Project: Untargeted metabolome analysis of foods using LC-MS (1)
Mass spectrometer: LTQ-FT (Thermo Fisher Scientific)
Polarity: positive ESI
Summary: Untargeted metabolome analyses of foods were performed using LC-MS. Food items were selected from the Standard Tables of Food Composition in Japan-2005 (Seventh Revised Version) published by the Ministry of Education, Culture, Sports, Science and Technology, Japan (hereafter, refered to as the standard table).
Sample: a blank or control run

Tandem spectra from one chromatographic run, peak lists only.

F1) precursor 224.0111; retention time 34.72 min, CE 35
#mz  abundance
164.9704  68
178.1013  57
179.9536  22
183.0143  999
187.1916  17
195.9214  77
204.0685  24
206.1073  75
207.1377  459
208.0486  26

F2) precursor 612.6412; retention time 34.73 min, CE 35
#mz  abundance
194.1632  454
517.7946  318
549.5596  385
553.7180  592
558.8282  482
571.0648  780
580.9978  999
602.8456  376
603.4689  798
604.2161  774

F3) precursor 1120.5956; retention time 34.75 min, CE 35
#mz  abundance
678.2050  185
794.2395  999

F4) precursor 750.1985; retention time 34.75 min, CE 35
#mz  abundance
712.0558  260
732.5970  999

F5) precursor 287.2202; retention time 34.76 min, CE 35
#mz  abundance
159.9178  118
174.9706  80
189.0327  66
198.9625  276
224.9659  62
240.9383  70
244.0712  73
257.0231  118
269.0684  999
269.9464  81

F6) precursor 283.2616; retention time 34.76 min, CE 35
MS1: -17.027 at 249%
#mz  abundance
108.9330  102
136.8175  91
159.1396  84
212.9914  84
220.9761  91
239.2489  115
241.2451  182
241.9881  140
247.2291  364
265.2703  999

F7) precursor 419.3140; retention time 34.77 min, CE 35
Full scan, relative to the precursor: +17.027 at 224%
#mz  abundance
127.0844  109
265.0196  373
274.8279  605
293.1730  999
361.7849  493
378.0957  766
380.9616  133
391.1048  206
393.2344  265
401.3234  173

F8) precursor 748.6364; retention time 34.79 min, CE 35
#mz  abundance
278.2397  174
431.2340  243
703.0917  154
705.7567  244
730.7694  935
733.0650  999

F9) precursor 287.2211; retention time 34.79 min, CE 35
#mz  abundance
118.8624  76
174.9273  103
189.0636  278
213.0717  276
222.9623  107
229.1946  102
242.0554  65
267.0576  96
269.0622  999
270.3134  165

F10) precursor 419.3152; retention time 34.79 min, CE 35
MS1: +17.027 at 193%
#mz  abundance
149.1949  393
274.7900  869
292.7898  156
367.8874  101
374.1126  190
378.1894  999
379.1945  348
382.6742  124
391.1020  245
401.1286  655

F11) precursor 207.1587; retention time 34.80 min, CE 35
#mz  abundance
88.8701  156
100.9048  97
118.8437  46
122.9905  27
132.9376  527
144.9057  418
151.0691  999
160.9611  41
165.8996  53
188.9896  95

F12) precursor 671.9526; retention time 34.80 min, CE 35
#mz  abundance
564.5339  695
575.1346  999
630.5409  167
654.0673  488
656.1438  324

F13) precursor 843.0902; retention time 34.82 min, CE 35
#mz  abundance
392.3568  573
740.6008  326
760.8237  481
823.6651  294
824.8412  775
837.9342  999

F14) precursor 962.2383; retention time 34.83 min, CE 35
#mz  abundance
876.0034  999
933.5858  741

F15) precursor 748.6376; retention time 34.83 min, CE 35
#mz  abundance
678.1413  579
712.1271  999
721.0414  142
732.8578  157

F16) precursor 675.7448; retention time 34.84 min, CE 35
#mz  abundance
388.3726  234
630.5247  999
647.5206  129
657.2024  395
659.2896  238
660.8497  461

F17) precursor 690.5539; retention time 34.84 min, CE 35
#mz  abundance
421.7363  96
560.2839  999
588.8168  57
610.2421  246
625.3433  249
634.6218  300
646.8464  244
654.1157  175
671.4692  190
680.8531  65

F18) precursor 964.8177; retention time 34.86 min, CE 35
#mz  abundance
334.6688  209
823.8510  353
836.9094  999
842.9617  331

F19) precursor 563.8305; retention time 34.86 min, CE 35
#mz  abundance
437.8843  390
467.0167  328
492.2058  246
498.3694  999
501.2171  365
528.5562  287
540.4145  490
545.5676  266
546.2262  353
549.0998  307

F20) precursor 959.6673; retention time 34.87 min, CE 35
#mz  abundance
827.4361  605
833.5767  512
895.1072  612
913.2765  509
922.8920  260
941.2537  999

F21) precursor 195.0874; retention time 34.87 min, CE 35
#mz  abundance
88.8970  27
95.1128  16
96.0689  17
133.0523  98
138.0485  999
150.9051  54
153.9560  17
162.8525  33
173.8643  16
177.0682  126

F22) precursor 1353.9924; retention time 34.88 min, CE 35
#mz  abundance
1010.1774  94
1334.4946  999

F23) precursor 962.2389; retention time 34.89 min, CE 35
#mz  abundance
922.0305  999

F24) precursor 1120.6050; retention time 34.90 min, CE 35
#mz  abundance
984.7698  383
990.1682  389
994.1165  112
1094.0630  207
1102.4268  999

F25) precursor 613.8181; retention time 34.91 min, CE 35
#mz  abundance
443.0569  228
452.9912  243
468.9799  179
551.0479  999
554.1824  237
579.2209  127
586.7169  193
587.5554  218
595.9177  407
605.3631  214

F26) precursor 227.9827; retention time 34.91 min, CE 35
#mz  abundance
115.0806  13
138.0505  18
169.1177  12
170.0695  25
170.9374  14
186.8601  999
207.0549  17
209.0524  17
210.0635  62

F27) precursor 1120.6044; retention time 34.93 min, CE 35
#mz  abundance
554.1432  172
558.1777  75
721.8974  78
890.2261  81
946.2504  341
990.0295  629
1038.0715  157
1065.4807  55
1102.5454  999

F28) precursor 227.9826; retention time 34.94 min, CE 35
#mz  abundance
97.0376  19
181.9631  16
185.1212  46
186.8652  999
204.0560  17
206.7597  21
209.1517  34
210.0253  84
211.0133  21
219.0317  24

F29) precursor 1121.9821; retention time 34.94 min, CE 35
#mz  abundance
340.3066  77
455.1419  47
778.2200  56
877.9543  113
878.9989  258
886.2271  179
890.2460  276
891.2549  69
990.0649  999
991.0432  320

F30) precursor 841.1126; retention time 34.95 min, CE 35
#mz  abundance
257.8488  958
483.7571  562
564.6750  476
590.7484  780
773.9374  577
822.3585  999

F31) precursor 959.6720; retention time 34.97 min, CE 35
#mz  abundance
446.4628  253
690.6241  508
829.6236  999
901.6368  186
903.5950  832
913.6683  304

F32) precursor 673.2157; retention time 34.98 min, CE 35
#mz  abundance
536.7192  252
545.4840  612
626.4376  421
627.4486  999
629.4808  935
636.6976  254
637.9907  177
644.9366  610
654.7117  839
655.9797  352

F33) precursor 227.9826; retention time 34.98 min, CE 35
#mz  abundance
126.9554  30
151.0534  25
180.9507  21
184.0111  18
186.9417  999
191.2103  27
207.1735  29
209.1109  57
210.0225  80
223.2076  31

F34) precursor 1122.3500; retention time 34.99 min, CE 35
#mz  abundance
443.0569  156
778.1368  156
790.1112  124
878.3198  564
879.2583  142
880.1838  162
889.8979  747
989.8745  999
990.9933  661
1102.4558  257

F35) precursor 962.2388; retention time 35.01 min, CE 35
#mz  abundance
862.0103  786
902.3994  404
916.5327  999
926.0071  359

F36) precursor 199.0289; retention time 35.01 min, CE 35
#mz  abundance
82.8892  110
87.9794  114
107.1214  141
111.0477  125
120.9731  165
124.9966  169
157.9632  819
163.1220  140
178.9236  174
180.9747  999

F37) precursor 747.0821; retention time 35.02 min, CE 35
#mz  abundance
224.2011  615
541.2109  290
558.7373  892
585.2925  418
650.6979  360
653.6232  999
693.4138  276
728.9103  314

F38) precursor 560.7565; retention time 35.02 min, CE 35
#mz  abundance
357.0981  358
397.1777  241
465.7596  336
473.3717  197
514.9155  982
519.4344  497
523.9156  585
533.3434  122
541.8985  999
543.1683  663

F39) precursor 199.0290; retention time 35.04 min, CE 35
#mz  abundance
73.9298  66
82.9579  320
85.9917  81
97.0287  131
111.0490  187
121.1007  327
142.9548  131
157.9674  999
163.1794  164
181.0947  452

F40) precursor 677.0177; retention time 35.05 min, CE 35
#mz  abundance
490.3630  233
586.8848  62
601.3976  91
617.7925  100
618.9501  326
622.3228  90
633.2861  63
635.7842  293
660.3181  999

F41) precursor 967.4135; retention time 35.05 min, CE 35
#mz  abundance
762.3524  848
843.6694  100
920.4197  222
927.0639  999

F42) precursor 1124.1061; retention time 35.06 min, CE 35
#mz  abundance
758.6718  999
780.4459  370
990.8751  635
992.3406  686
1034.3082  99
1061.8160  314

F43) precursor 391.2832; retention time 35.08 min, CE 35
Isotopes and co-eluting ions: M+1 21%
#mz  abundance
149.0301  999
150.0870  523
167.0550  332
167.8186  360
278.9190  272
279.9089  858
347.0738  181
351.1960  214
357.2106  207
374.2863  161

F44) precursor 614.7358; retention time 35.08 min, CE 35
#mz  abundance
471.3411  213
473.5792  310
517.0674  131
568.1677  129
569.1091  65
570.9579  179
574.1002  163
579.2621  229
587.0511  999
597.3871  141

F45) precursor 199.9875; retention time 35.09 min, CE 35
#mz  abundance
107.1063  19
111.0261  10
122.0169  33
134.1048  11
158.9081  999
182.0415  45

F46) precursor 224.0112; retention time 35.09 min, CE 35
#mz  abundance
104.8949  20
177.0685  21
182.9046  999
200.9585  73
203.2482  30
206.0524  37
207.0956  325

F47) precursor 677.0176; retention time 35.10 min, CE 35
#mz  abundance
310.3235  384
446.5289  229
451.3043  963
595.2269  999
604.9698  352
634.4614  454
659.2958  117
668.5156  648

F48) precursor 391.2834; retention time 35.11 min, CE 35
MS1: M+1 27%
#mz  abundance
149.0831  999
150.0204  328
166.8426  253
168.0517  633
260.7098  244
261.7804  123
278.8357  216
279.8668  665
348.3722  105
374.4112  362

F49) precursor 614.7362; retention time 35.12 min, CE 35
#mz  abundance
442.7557  247
473.3636  330
516.5137  130
548.8243  269
550.3248  329
551.4534  85
552.1531  999
553.9575  279
568.7946  185
596.2518  497

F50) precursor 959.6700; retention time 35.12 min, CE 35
#mz  abundance
820.7554  943
950.5995  999

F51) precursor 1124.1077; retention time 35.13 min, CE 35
#mz  abundance
297.2148  349
411.9498  183
722.0710  373
779.6714  413
979.0282  124
992.2542  999
1071.0321  562
1108.1604  345
1119.8527  468

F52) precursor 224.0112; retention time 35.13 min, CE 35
#mz  abundance
121.0650  41
177.9878  60
181.8328  24
182.9324  999
188.2378  11
189.0189  22
196.0291  33
207.0173  438

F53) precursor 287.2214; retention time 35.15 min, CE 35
#mz  abundance
173.8642  256
211.0006  348
214.8446  44
222.9326  145
246.0723  999
269.2257  735

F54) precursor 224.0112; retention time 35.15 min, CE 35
#mz  abundance
168.0207  27
182.9123  999
193.1576  61
206.0088  57
207.1087  581
210.0269  28
211.9558  22

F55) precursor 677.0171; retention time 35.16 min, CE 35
#mz  abundance
388.2042  365
591.2902  238
631.3553  196
640.3585  81
643.6707  316
658.7253  631
660.9516  999

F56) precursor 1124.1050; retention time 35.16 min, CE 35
#mz  abundance
854.7584  999
992.2937  208
1035.6381  447
1079.9929  271

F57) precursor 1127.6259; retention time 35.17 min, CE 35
#mz  abundance
1083.9690  999

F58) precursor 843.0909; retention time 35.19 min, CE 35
#mz  abundance
358.0466  732
798.1304  519
818.7605  999

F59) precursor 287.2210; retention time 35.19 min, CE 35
#mz  abundance
161.0078  105
189.0119  184
198.9984  237
213.0928  79
227.0596  115
229.0991  72
245.1052  542
246.1532  173
251.1504  251
269.1091  999

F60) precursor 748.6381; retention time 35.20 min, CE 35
#mz  abundance
500.3102  535
640.9418  999
714.9688  851
729.7604  907
731.5096  644

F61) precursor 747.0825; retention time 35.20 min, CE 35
#mz  abundance
455.3020  999

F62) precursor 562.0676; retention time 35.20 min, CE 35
#mz  abundance
369.3036  378
373.8185  187
400.3367  250
499.3544  281
516.6296  249
518.4064  165
519.0981  507
520.9207  999
524.0872  331
543.6046  901

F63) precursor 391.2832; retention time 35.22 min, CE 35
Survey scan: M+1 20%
#mz  abundance
149.0019  913
149.9482  278
166.8334  591
280.0792  999
291.8553  102
311.3213  464
351.1439  135
368.9803  83
373.3522  163

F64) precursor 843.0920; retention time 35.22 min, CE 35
#mz  abundance
289.4508  669
672.1248  209
798.7983  999
819.3080  284

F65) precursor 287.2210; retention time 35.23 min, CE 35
#mz  abundance
168.8138  326
187.1370  279
199.1201  332
206.9141  188
212.8112  288
225.0670  473
241.1358  693
245.2480  964
246.0404  602
268.8085  999

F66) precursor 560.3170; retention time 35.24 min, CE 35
#mz  abundance
272.2786  410
280.0638  97
365.2607  215
445.3204  332
500.8802  272
503.0519  108
509.1382  126
518.9222  235
519.5869  286
546.8002  999

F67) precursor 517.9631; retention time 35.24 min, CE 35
#mz  abundance
361.9371  132
365.0184  339
389.3468  792
471.3348  130
476.9835  355
499.7963  999
501.9838  332
511.3950  281

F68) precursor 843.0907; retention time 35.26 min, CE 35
#mz  abundance
462.4757  999
676.5613  140
739.9338  985
744.4874  229
770.5206  427
776.8101  522
781.3061  504
794.6357  322
798.7513  113
807.6834  410

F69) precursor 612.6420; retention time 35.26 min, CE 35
#mz  abundance
347.1620  306
356.0317  109
357.1199  467
380.9280  149
460.9486  149
486.1245  999
532.9861  556
537.5597  132
575.9775  207
595.3660  116

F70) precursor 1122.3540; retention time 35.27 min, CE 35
#mz  abundance
654.2175  122
778.0482  147
858.0906  122
878.0664  300
889.9688  187
891.1987  102
990.0409  999
991.1914  226
1089.9452  72
1102.3560  55

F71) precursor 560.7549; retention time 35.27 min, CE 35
#mz  abundance
222.2269  127
418.0441  134
432.1952  298
505.7352  72
517.1176  267
524.7320  245
532.6351  768
542.9962  999
551.5182  699

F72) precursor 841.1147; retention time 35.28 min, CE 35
#mz  abundance
585.2483  338
656.9723  999
711.8050  84

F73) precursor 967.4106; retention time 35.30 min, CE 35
#mz  abundance
708.3044  126
711.2350  662
825.3860  982
853.9777  999
903.6074  214
949.4123  475

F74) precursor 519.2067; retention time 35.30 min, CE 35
#mz  abundance
289.1202  219
303.1754  240
492.1243  517
493.4438  999
502.6893  447
503.2899  934
505.8448  618

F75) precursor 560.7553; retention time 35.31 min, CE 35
#mz  abundance
398.7382  123
499.1868  945
518.6503  80
533.0596  999
541.9312  779
551.0473  205

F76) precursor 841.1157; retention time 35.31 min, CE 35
#mz  abundance
261.7567  822
323.9873  999
431.1488  330
441.3939  834
797.3332  552

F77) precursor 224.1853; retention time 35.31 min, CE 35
#mz  abundance
177.8383  33
180.0721  23
182.9419  999
196.0470  40
200.2288  60
200.9725  114
207.1185  812
208.0582  41

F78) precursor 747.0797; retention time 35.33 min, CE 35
#mz  abundance
197.1013  135
312.1469  68
588.4041  279
661.7197  78
692.3940  300
711.0036  714
718.4521  326
729.2915  602
734.7261  397
743.7733  999

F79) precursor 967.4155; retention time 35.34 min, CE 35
#mz  abundance
358.7722  999
937.1546  277

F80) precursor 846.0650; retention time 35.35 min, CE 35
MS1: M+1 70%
#mz  abundance
225.8938  866
659.3288  184
799.8919  851
809.8205  235
810.5051  488
828.4680  999
837.2608  932

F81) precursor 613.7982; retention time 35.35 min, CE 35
#mz  abundance
287.7049  999
345.1094  168
453.4543  996
466.1642  953
503.5545  596
506.2031  509
559.0814  255
567.1172  155
594.5922  268
596.3743  292

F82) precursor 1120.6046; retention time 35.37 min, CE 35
#mz  abundance
790.0961  128
990.1416  999

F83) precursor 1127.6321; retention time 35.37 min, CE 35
#mz  abundance
657.5060  968
1109.5311  999

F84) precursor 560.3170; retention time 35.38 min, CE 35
#mz  abundance
382.0800  192
411.4758  540
443.1163  999
461.8740  487
474.9022  115
509.8727  479
524.3267  97
527.9721  353
541.6523  329
543.0168  704

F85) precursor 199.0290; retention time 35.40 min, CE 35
#mz  abundance
80.9793  110
82.9532  147
85.9955  185
96.8975  234
106.9302  118
110.9249  186
138.9280  179
157.9127  999
163.0759  134
181.0982  602

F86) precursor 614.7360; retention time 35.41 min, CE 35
#mz  abundance
515.3043  227
541.9868  276
542.9859  459
544.7651  540
567.1359  611
572.6492  237
579.0657  212
596.2705  584
605.3689  999
612.8930  506

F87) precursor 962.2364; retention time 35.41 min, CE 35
#mz  abundance
570.0663  635
951.4434  999

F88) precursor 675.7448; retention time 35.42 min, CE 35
#mz  abundance
595.8820  804
613.0816  999
656.9804  529

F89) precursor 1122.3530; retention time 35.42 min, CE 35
#mz  abundance
666.0829  210
778.1249  99
790.1218  247
878.2114  200
879.3796  65
890.1272  225
891.2347  89
969.9924  70
989.9546  999
991.2213  257

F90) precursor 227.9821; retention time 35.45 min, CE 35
#mz  abundance
94.9045  14
149.0757  16
150.0427  13
186.8833  999
190.9765  15
198.1788  13
205.0242  22
209.2060  14
210.0567  76
211.1188  58

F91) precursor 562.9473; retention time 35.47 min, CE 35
#mz  abundance
545.3364  999

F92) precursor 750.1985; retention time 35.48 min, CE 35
#mz  abundance
240.8700  172
409.1912  397
531.8483  445
621.6722  141
694.7408  344
703.8526  102
713.8651  993
722.8278  999
731.3602  170
735.1244  600

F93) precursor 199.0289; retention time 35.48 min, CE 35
#mz  abundance
69.0578  225
83.0143  415
97.0086  350
99.9702  270
106.9921  161
110.9518  269
121.0257  228
157.0363  158
157.9716  987
180.9889  999

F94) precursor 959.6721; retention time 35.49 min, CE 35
#mz  abundance
260.4395  999
509.8508  590
813.6806  704

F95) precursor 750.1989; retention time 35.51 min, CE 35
#mz  abundance
465.7452  261
542.8418  193
639.7426  352
664.4880  227
703.7267  736
705.5661  581
712.9201  374
714.9921  359
724.7451  853
732.5530  999

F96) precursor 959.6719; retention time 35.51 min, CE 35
#mz  abundance
625.1487  522
731.0993  237
837.7819  477
898.3543  755
923.2285  999

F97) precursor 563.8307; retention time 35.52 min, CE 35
#mz  abundance
432.7737  83
471.9490  328
482.0349  172
489.7195  159
518.0514  291
543.0167  999
544.6746  160
545.8301  943
563.8256  667

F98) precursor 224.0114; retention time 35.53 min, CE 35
#mz  abundance
179.9234  43
182.8644  999
189.1026  12
196.1059  16
200.7602  49
203.1689  22
206.0602  50
207.1415  553
208.0764  27

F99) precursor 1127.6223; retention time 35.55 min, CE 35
#mz  abundance
370.5186  237
792.0739  120
1071.9998  194
1120.1425  999

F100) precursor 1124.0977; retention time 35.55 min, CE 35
#mz  abundance
595.2449  539
601.3328  228
892.1548  123
933.3870  537
958.7273  99
1001.9526  479
1069.4890  105
1084.5145  999

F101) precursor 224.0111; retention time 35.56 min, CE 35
#mz  abundance
134.1029  19
178.1726  13
182.8035  999
188.1623  27
195.9692  48
206.1893  42
207.1011  418
214.8506  48

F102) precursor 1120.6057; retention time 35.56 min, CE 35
#mz  abundance
593.1799  999
678.1981  968
890.2043  185
989.8622  590
1048.6362  908

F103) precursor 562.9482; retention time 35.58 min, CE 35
#mz  abundance
438.0659  107
483.0985  69
517.2625  999

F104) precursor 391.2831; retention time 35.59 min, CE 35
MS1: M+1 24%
#mz  abundance
149.1086  425
150.0085  999
167.7962  123
187.0495  106
219.8472  44
279.0811  101
279.8299  307
374.2734  102

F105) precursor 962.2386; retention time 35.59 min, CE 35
#mz  abundance
762.6320  999
764.9461  507

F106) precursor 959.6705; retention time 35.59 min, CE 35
#mz  abundance
289.3029  81
374.0207  999
920.4714  555
922.9745  327
942.1259  157

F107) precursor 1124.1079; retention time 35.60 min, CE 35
#mz  abundance
492.9494  207
543.0983  417
557.0557  182
879.9417  246
1026.9701  438
1107.9222  774
1112.5504  999
1117.2261  168

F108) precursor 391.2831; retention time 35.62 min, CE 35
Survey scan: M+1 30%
#mz  abundance
149.0829  999
149.9055  233
167.0129  193
167.8831  395
260.8783  648
261.8449  584
278.8154  623
280.0698  643
372.0144  152
375.1783  144

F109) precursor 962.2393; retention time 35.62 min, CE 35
#mz  abundance
284.2124  300
819.9100  999
904.5428  153
921.5728  487
944.4009  788

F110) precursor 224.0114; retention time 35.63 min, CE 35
#mz  abundance
72.9601  12
178.1322  43
180.2147  52
182.9117  999
193.0816  57
200.1983  96
200.8668  107
206.1322  50
207.0268  321
211.9603  17

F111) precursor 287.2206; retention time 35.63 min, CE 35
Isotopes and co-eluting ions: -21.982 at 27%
#mz  abundance
174.8255  233
175.8604  251
199.0623  394
205.1554  169
217.1269  239
231.2811  175
240.9032  180
258.9720  140
268.0440  288
269.2452  999

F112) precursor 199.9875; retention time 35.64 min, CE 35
#mz  abundance
71.9418  17
84.1076  38
101.0114  20
110.0519  12
115.0970  24
158.9137  999
176.8291  16
182.1310  83

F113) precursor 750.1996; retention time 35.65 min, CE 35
#mz  abundance
240.1949  258
411.1238  78
524.6470  136
586.6550  124
617.9870  107
620.0605  194
703.9056  133
707.0956  242
732.0086  999

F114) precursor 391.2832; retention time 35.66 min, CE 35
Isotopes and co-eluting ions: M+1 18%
#mz  abundance
148.9377  973
149.8727  416
167.0903  606
168.1092  193
278.7347  517
280.0429  999
347.1967  185
363.7991  155
374.0771  351
383.0890  144

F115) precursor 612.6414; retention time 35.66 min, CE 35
#mz  abundance
198.0573  419
402.6761  94
465.2409  104
498.9677  281
528.9563  592
530.1031  398
546.7155  131
557.7163  114
570.7463  999
594.3641  154

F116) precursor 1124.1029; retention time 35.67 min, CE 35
#mz  abundance
316.2909  144
879.9275  268
892.3691  42
991.9832  616
1110.8225  999
1111.4697  220

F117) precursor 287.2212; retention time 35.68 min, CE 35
#mz  abundance
174.9204  300
186.9264  83
189.9945  90
198.2557  107
199.0812  221
225.0672  189
246.0668  279
251.1454  216
269.1081  999
270.1380  155

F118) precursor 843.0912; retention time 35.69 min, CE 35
#mz  abundance
465.9045  454
619.5618  413
645.6080  298
661.9123  378
730.8960  637
751.9722  524
764.9158  364
798.8967  187
824.6316  999
825.7048  345
